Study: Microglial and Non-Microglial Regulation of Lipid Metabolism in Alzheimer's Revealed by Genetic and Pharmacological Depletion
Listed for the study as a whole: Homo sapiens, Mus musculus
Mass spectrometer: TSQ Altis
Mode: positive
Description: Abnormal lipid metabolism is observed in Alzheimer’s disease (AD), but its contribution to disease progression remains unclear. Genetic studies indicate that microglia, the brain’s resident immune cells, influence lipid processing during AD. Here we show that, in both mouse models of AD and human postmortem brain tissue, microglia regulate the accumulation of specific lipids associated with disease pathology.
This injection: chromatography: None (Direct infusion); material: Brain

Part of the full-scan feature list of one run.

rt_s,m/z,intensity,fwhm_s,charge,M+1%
47,645.1,1.4e5,5,-,-
47,745.2,2.0e5,2,-,-
47,950.7,1.7e5,5,-,-
47,955.6,1.5e5,3,-,-
47,551.7,1.3e5,4,-,-
48,706.0,1.2e5,3,-,-
48,586.0,1.1e5,4,-,-
48,650.7,1.1e5,4,-,-
48,581.7,1.0e5,3,-,-
48,542.7,6.0e4,4,-,-
49,895.7,1.0e5,3,-,-
49,952.9,6.6e4,3,-,-
50,525.9,1.6e5,2,-,-
50,910.1,1.2e5,2,-,-
50,996.3,1.2e5,3,-,-
51,924.7,2.0e5,3,-,-
51,931.5,1.4e5,3,-,-
51,611.8,1.1e5,2,-,-
51,726.8,2.0e5,6,-,-
51,725.1,2.0e5,5,-,-
51,847.1,2.0e5,4,-,-
51,875.9,1.8e5,3,-,-
51,862.9,1.8e5,4,1,84
51,571.8,1.5e5,4,-,-
51,988.1,1.4e5,5,-,-
51,608.5,1.3e5,6,-,-
51,845.2,1.3e5,2,-,-
52,744.5,2.0e5,5,-,-
52,513.1,1.9e5,7,-,-
52,823.9,1.9e5,6,-,-
52,556.8,1.8e5,11,-,-
52,936.0,1.5e5,3,-,-
52,703.7,1.5e5,3,-,-
52,626.4,1.4e5,3,-,-
52,956.9,1.2e5,4,-,-
52,777.7,2.5e5,8,-,-
52,730.9,2.0e5,5,-,-
52,860.0,1.9e5,6,-,-
52,897.5,1.9e5,5,-,-
52,656.6,1.1e5,8,-,-
